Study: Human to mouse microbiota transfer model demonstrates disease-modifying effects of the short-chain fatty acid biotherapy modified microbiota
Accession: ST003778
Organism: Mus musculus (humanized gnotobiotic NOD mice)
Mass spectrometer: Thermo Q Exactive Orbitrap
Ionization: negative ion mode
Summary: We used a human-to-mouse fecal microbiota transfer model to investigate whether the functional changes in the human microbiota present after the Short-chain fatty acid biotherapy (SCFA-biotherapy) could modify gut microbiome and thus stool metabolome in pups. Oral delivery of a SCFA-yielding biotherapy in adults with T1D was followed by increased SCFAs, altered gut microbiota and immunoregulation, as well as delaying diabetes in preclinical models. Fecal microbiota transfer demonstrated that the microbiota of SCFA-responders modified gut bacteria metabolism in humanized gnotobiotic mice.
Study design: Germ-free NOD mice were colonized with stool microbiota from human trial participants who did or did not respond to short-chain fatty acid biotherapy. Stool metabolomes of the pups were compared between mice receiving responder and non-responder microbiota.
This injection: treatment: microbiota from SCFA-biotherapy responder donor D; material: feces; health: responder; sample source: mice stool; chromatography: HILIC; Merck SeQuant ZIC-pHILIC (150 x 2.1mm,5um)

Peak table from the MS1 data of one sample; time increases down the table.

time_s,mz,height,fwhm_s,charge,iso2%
670,196.061,3.2e5,31,-,-
670,379.161,3.1e5,15,-,-
670,191.083,2.7e5,15,-,-
671,202.018,8.6e5,16,-,-
671,239.104,5.1e5,16,-,-
671,250.072,3.7e5,16,-,-
671,347.114,3.1e5,26,-,-
671,427.138,2.9e5,12,-,-
671,189.078,2.7e5,22,-,-
672,149.072,1.2e6,16,-,-
672,175.061,8.9e5,26,-,-
672,309.107,8.3e5,18,-,-
672,356.146,3.6e5,37,-,-
672,215.067,3.0e5,33,-,-
672,260.077,2.2e6,23,1,-
672,268.102,3.7e5,21,-,-
672,522.227,3.3e5,24,-,-
672,199.061,3.1e5,26,-,-
672,288.128,3.0e5,23,-,-
673,291.073,3.9e5,18,-,-
673,446.178,3.5e5,19,-,-
673,396.188,2.9e5,30,-,-
673,325.099,2.7e5,14,-,-
673,179.083,2.6e5,19,-,-
674,197.013,1.1e6,15,-,-
674,350.119,4.4e5,28,-,-
674,184.025,3.2e5,31,-,-
675,219.051,9.5e5,24,-,-
675,225.087,3.2e5,19,-,-
675,275.089,2.9e5,23,-,-
675,451.183,2.7e5,19,-,-
676,244.050,1.7e6,14,-,-
676,233.078,1.3e6,18,-,-
676,253.093,6.5e5,17,-,-
676,181.018,3.0e5,16,-,-
677,273.061,1.2e6,37,-,-
677,122.976,9.8e5,14,-,-
677,145.062,7.7e5,31,-,-
677,394.162,6.0e5,42,-,-
677,118.942,3.8e5,14,-,-
677,222.098,2.9e5,16,-,-
677,333.096,2.7e5,16,-,-
677,283.093,2.7e5,48,-,-
678,93.045,9.4e5,13,-,-
678,212.068,5.4e5,26,-,-
678,188.056,4.1e5,32,-,-
679,413.168,6.8e5,16,-,-
679,421.135,6.1e5,55,-,-
679,102.020,5.6e5,16,-,-
679,180.028,4.3e5,19,-,-
679,397.187,3.9e5,15,-,-
679,157.051,3.4e5,48,-,-
680,176.002,2.3e6,15,-,-
680,289.093,1.4e6,19,-,-
680,300.121,3.5e5,45,-,-
680,357.226,2.7e5,27,-,-
681,219.099,2.1e6,39,-,-
681,188.036,7.5e5,15,-,-
681,269.115,5.4e5,26,-,-
681,385.082,3.0e5,15,-,-
681,292.167,2.9e5,16,-,-
682,232.027,3.3e5,14,-,-
683,201.052,1.3e6,16,-,-
683,154.057,4.6e5,13,-,-
683,150.039,1.2e6,14,-,-
683,219.088,5.1e5,23,-,-
683,255.110,4.8e5,39,-,-
683,343.115,4.4e5,12,-,-
683,292.082,4.1e5,17,-,-
683,214.083,3.5e5,37,-,-
683,330.132,3.0e5,65,-,-
684,282.029,4.0e5,14,-,-
684,383.241,2.8e5,27,-,-
685,294.108,9.0e5,36,-,-
685,329.220,8.1e5,43,1,-
685,244.083,7.9e5,41,-,-
685,171.066,3.5e5,33,-,-
685,234.098,2.9e5,22,-,-
687,292.105,1.3e6,22,-,-
687,270.110,3.9e5,16,-,-
688,245.114,2.8e6,19,-,-
688,279.098,1.3e6,32,-,-
688,257.066,5.3e5,24,-,-
688,209.013,4.4e5,17,-,-
688,187.025,4.1e5,33,-,-
688,415.174,2.8e5,6,-,-
689,185.093,2.0e6,16,-,-
689,175.025,4.9e5,19,-,-
689,273.133,3.5e5,14,-,-
690,275.126,3.6e5,45,-,-
690,355.235,3.2e5,31,-,-
691,514.325,2.3e6,25,1,-
691,217.072,1.7e6,23,-,-
691,389.171,7.9e5,22,1,-
691,292.050,7.2e5,15,-,-
691,740.493,6.6e5,27,1,-
691,219.078,4.5e5,13,-,-
691,348.122,2.8e5,39,-,-
692,327.072,1.6e6,17,-,-
692,387.189,8.1e5,90,-,-
